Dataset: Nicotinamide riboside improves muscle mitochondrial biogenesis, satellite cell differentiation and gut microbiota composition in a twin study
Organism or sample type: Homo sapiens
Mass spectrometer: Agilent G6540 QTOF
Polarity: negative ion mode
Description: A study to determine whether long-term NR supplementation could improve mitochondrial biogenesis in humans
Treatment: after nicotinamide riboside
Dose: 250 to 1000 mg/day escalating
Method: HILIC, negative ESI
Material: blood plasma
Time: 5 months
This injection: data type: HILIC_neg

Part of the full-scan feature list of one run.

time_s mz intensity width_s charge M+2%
321 346.995 8.5e2 20 - -
321 807.005 8.3e2 35 - -
321 444.981 1.1e3 9 - -
321 662.998 1.1e3 26 - -
321 518.998 1.1e3 17 - -
321 291.006 1.0e3 9 - -
321 224.998 9.9e2 19 - -
321 192.990 9.5e2 24 - -
321 107.035 8.4e2 14 - -
322 371.000 1.2e3 10 - -
322 438.999 1.1e3 13 - -
322 506.995 1.0e3 15 - -
322 467.000 9.1e2 17 - -
322 693.004 8.8e2 54 - -
322 614.992 8.5e2 9 - -
323 338.996 1.1e3 29 - -
323 280.984 1.0e3 16 - -
323 423.004 9.7e2 6 - -
323 498.998 9.3e2 42 - -
323 464.999 9.1e2 21 - -
323 573.000 8.5e2 15 - -
323 344.985 1.3e3 3 - -
323 394.987 1.1e3 31 - -
323 332.996 9.0e2 21 - -
323 687.000 8.9e2 31 - -
324 600.993 1.2e3 4 - -
324 484.997 1.0e3 19 - -
324 426.991 9.4e2 40 - -
324 587.009 8.6e2 6 - -
324 623.001 8.5e2 13 - -
324 376.990 1.1e3 14 - -
324 644.996 1.1e3 6 - -
324 401.000 1.0e3 5 - -
324 336.992 1.0e3 9 - -
324 386.994 9.7e2 20 - -
324 516.994 9.0e2 15 - -
324 436.999 8.9e2 10 - -
324 428.995 8.9e2 6 - -
324 298.998 8.7e2 9 - -
324 262.996 8.6e2 6 - -
324 462.993 8.6e2 20 - -
324 307.084 8.5e2 7 - -
324 576.999 8.5e2 13 - -
325 450.997 1.2e3 23 - -
325 368.994 1.0e3 32 - -
325 458.996 1.0e3 4 - -
325 601.007 8.9e2 11 - -
325 594.985 8.6e2 7 - -
325 611.003 8.4e2 17 - -
326 318.989 1.3e3 13 - -
326 392.991 9.8e2 10 - -
326 402.999 9.0e2 9 - -
326 416.998 8.7e2 12 - -
326 550.998 1.1e3 23 - -
326 515.001 1.1e3 13 - -
326 562.998 1.0e3 8 - -
326 444.989 8.7e2 6 - -
327 473.002 1.3e3 4 - -
327 456.994 1.1e3 21 - -
327 532.998 1.0e3 29 - -
327 531.003 9.3e2 5 - -
327 520.994 9.0e2 7 - -
327 438.994 8.9e2 13 - -
327 468.998 8.5e2 4 - -
328 330.989 8.6e2 14 - -
328 348.992 8.5e2 9 - -
328 517.002 8.4e2 18 - -
328 418.992 1.1e3 21 - -
328 523.000 8.8e2 14 - -
329 540.995 1.0e3 15 - -
329 432.995 9.2e2 15 - -
329 564.995 8.9e2 17 - -
329 436.993 8.2e2 10 - -
330 444.982 1.1e3 3 - -
330 191.995 1.1e3 3 - -
330 447.000 8.7e2 9 - -
330 448.999 8.3e2 6 - -
331 259.983 1.2e3 2 - -
331 314.990 1.0e3 26 - -
331 470.992 9.0e2 7 - -
331 675.004 8.5e2 13 - -
334 537.001 8.4e2 10 - -
335 324.996 8.8e2 9 - -
336 372.996 9.1e2 3 - -
337 268.987 1.1e3 12 - -
337 340.998 8.8e2 8 - -
337 500.991 8.2e2 10 - -
338 452.922 1.1e3 3 - -
339 338.997 8.4e2 6 - -
339 374.989 9.5e2 9 - -
339 376.987 9.2e2 8 - -
339 382.998 8.6e2 4 - -
340 342.990 1.0e3 24 - -
340 531.000 9.9e2 10 - -
340 600.998 8.3e2 15 - -
340 400.996 1.1e3 5 - -
340 398.995 9.0e2 29 - -
340 428.996 8.5e2 11 - -
340 280.985 8.2e2 9 - -
341 490.994 1.0e3 29 - -
341 651.001 9.0e2 12 - -
341 494.989 8.6e2 5 - -
342 608.997 1.1e3 14 - -
342 598.994 8.4e2 6 - -
342 230.988 1.2e3 23 - -
342 466.992 8.5e2 11 - -
342 630.999 8.1e2 14 - -
343 473.001 9.9e2 17 - -
343 500.997 8.8e2 7 - -
343 391.000 9.5e2 2 - -
343 341.002 8.8e2 7 - -
343 580.998 8.6e2 13 - -
343 228.991 8.6e2 6 - -
343 438.991 8.2e2 12 - -
344 458.990 1.1e3 4 - -
344 482.996 9.7e2 31 - -
345 615.001 9.9e2 21 - -
345 456.991 9.3e2 8 - -
345 502.998 8.8e2 7 - -
345 414.996 8.4e2 16 - -
345 455.003 8.2e2 7 - -
345 402.992 9.2e2 8 - -
345 590.996 8.4e2 24 - -
346 338.994 1.1e3 9 - -
346 548.999 8.5e2 13 - -
346 298.994 8.3e2 11 - -
347 376.990 1.3e3 4 - -
347 669.002 1.1e3 13 - -
347 619.005 1.1e3 5 - -
347 259.001 1.0e3 11 - -
347 324.993 9.9e2 46 - -
347 622.993 9.1e2 27 - -
347 567.002 8.4e2 18 - -
348 344.984 1.2e3 20 - -
348 476.991 9.2e2 16 - -
348 481.000 9.1e2 10 - -
348 236.979 9.1e2 4 - -
348 316.993 9.1e2 7 - -
348 410.994 8.6e2 24 - -
348 694.996 8.5e2 13 - -
348 354.989 8.5e2 7 - -
348 544.997 8.4e2 28 - -
348 803.012 8.2e2 9 - -
348 516.996 1.1e3 3 - -
348 135.031 1.1e3 5 - -
348 466.998 1.1e3 29 - -
348 418.996 1.1e3 9 - -
348 401.003 9.7e2 6 - -
348 422.999 9.4e2 24 - -
348 394.991 9.3e2 5 - -
348 372.999 8.6e2 26 - -
348 601.007 8.4e2 10 - -
348 438.998 8.4e2 12 - -
348 594.996 8.3e2 6 - -
348 530.999 8.2e2 27 - -
349 340.995 1.1e3 8 - -
349 434.997 1.0e3 31 - -
349 672.999 9.5e2 15 - -
349 448.995 8.8e2 15 - -
349 596.999 8.5e2 6 - -
350 562.999 9.9e2 26 - -
350 616.999 8.3e2 9 - -
350 356.988 8.9e2 4 - -
350 582.998 8.7e2 43 - -
350 512.997 8.6e2 13 - -
351 569.000 1.0e3 15 - -
351 186.104 9.0e2 24 - -
351 252.992 8.8e2 11 - -
351 396.991 8.5e2 4 - -
352 318.985 9.3e2 5 - -
352 453.000 8.6e2 4 - -
353 292.986 9.4e2 16 - -
353 719.003 8.7e2 53 - -
353 644.999 8.7e2 21 - -
353 430.993 8.3e2 30 - -
353 428.995 8.2e2 12 - -
353 392.990 9.4e2 12 - -
354 436.998 9.7e2 28 - -
354 470.992 9.4e2 5 - -
354 600.998 8.9e2 13 - -
354 613.002 8.4e2 12 - -
355 406.993 9.5e2 14 - -
355 546.997 9.2e2 34 - -
355 394.991 8.6e2 7 - -
355 496.999 8.3e2 28 - -
356 458.994 1.0e3 5 - -
356 444.992 1.0e3 19 - -
356 356.999 9.6e2 7 - -
356 472.993 9.0e2 10 - -
356 464.999 8.8e2 19 - -
356 336.993 1.0e3 39 - -
356 500.994 1.0e3 31 - -
356 426.992 9.2e2 8 - -
356 518.996 9.1e2 20 - -
356 487.002 8.2e2 12 - -
357 478.999 1.1e3 5 - -
357 376.989 1.0e3 7 - -
357 226.997 9.7e2 4 - -
357 462.996 9.5e2 16 - -
357 474.996 8.7e2 42 - -
